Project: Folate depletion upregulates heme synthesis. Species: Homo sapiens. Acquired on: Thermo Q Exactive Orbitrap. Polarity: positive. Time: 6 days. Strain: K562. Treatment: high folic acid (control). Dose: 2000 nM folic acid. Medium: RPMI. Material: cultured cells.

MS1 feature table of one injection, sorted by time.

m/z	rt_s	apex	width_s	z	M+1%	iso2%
81.618	99	3.5e5	11	-	-	-
536.166	99	3.4e5	11	-	-	-
85.846	99	3.3e5	9	-	-	-
87.621	99	3.3e5	15	-	-	-
82.952	99	3.2e5	13	-	-	-
740.557	99	3.2e5	13	-	-	-
87.063	99	3.1e5	11	-	-	-
89.617	99	3.1e5	13	-	-	-
800.579	99	3.0e5	13	-	-	-
89.730	99	3.0e5	9	-	-	-
82.730	99	3.0e5	15	-	-	-
82.842	99	2.9e5	11	-	-	-
88.065	99	2.8e5	11	-	-	-
82.843	99	2.6e5	11	-	-	-
89.729	99	2.6e5	9	-	-	-
81.169	99	2.4e5	9	-	-	-
85.845	99	2.3e5	9	-	-	-
88.064	99	2.1e5	9	-	-	-
81.616	99	1.9e5	13	-	-	-
85.842	99	1.9e5	11	-	-	-
78.279	99	1.7e5	9	-	-	-
384.772	101	1.6e6	13	-	-	-
125.000	101	1.6e6	19	-	-	-
399.251	101	8.5e5	11	-	-	-
78.504	101	7.0e5	15	-	-	-
338.342	101	5.6e5	13	-	-	-
852.554	101	4.4e5	9	-	-	-
78.174	101	3.1e5	13	-	-	-
78.502	101	3.1e5	15	-	-	-
83.065	101	2.7e5	9	-	-	-
78.615	101	2.6e5	13	-	-	-
756.587	101	2.4e5	11	-	-	-
78.280	101	2.2e5	13	-	-	-
720.552	103	1.4e6	19	-	-	-
256.850	103	1.1e6	15	-	-	-
811.664	103	8.5e5	22	1	48	-
689.559	103	7.4e5	15	-	-	-
664.528	103	7.2e5	13	-	-	-
755.540	103	5.1e5	19	-	-	-
774.564	103	4.6e5	13	-	-	-
650.439	103	4.5e5	11	-	-	-
213.099	103	2.5e5	11	-	-	-
401.341	106	1.7e6	19	1	34	-
675.543	106	8.7e5	19	-	-	-
130.159	106	2.8e5	11	-	-	-
813.683	108	1.2e6	26	1	40	-
327.008	108	1.1e6	15	-	-	-
329.005	108	8.8e5	19	-	-	-
374.144	108	8.5e5	9	-	-	-
550.387	108	7.4e5	15	-	-	-
304.175	108	5.5e5	9	-	-	-
760.677	108	4.0e5	9	-	-	-
552.403	108	3.9e5	9	-	-	-
706.587	108	3.7e5	15	-	-	-
331.002	108	3.3e5	13	-	-	-
98.984	108	3.1e5	15	-	-	-
731.606	108	3.0e5	9	-	-	-
393.114	110	1.6e6	11	-	-	-
568.340	110	1.5e6	15	1	32	-
376.088	110	1.4e6	11	-	-	-
432.114	110	1.4e6	9	-	-	-
460.145	110	1.3e6	6	-	-	-
570.356	110	1.3e6	15	1	38	-
316.321	110	9.9e5	22	-	-	-
235.081	110	9.2e5	11	-	-	-
546.356	110	7.8e5	19	-	-	-
415.212	110	7.2e5	11	-	-	-
550.352	110	6.8e5	11	-	-	-
480.309	110	6.6e5	15	-	-	-
358.368	110	4.6e5	13	-	-	-
387.193	110	4.5e5	9	-	-	-
466.329	110	4.3e5	11	-	-	-
339.264	110	4.1e5	13	-	-	-
211.181	110	3.9e5	48	-	-	-
392.155	112	1.5e6	13	-	-	-
316.103	112	1.5e6	24	-	-	-
347.097	112	1.5e6	11	-	-	-
228.150	112	1.3e6	11	-	-	-
544.340	112	1.3e6	15	-	-	-
482.325	112	1.1e6	19	1	23	-
358.077	112	1.0e6	13	-	-	-
444.150	112	1.0e6	9	-	-	-
480.345	112	8.9e5	19	-	-	-
508.377	112	8.7e5	17	1	33	-
358.113	112	7.4e5	30	-	-	-
241.071	112	6.2e5	9	-	-	-
203.055	112	6.2e5	17	-	-	-
376.124	112	6.0e5	17	-	-	-
510.393	112	6.0e5	13	-	-	-
370.077	112	5.7e5	19	-	-	-
415.135	112	5.4e5	15	-	-	-
510.356	112	5.1e5	15	-	-	-
289.293	112	5.0e5	11	-	-	-
520.340	112	4.9e5	11	-	-	-
379.171	112	4.6e5	11	-	-	-
417.150	112	3.6e5	13	-	-	-
137.096	112	3.0e5	11	-	-	-
303.071	114	1.7e6	11	-	-	-
314.087	114	1.5e6	30	-	-	-
228.196	114	1.5e6	19	-	-	-
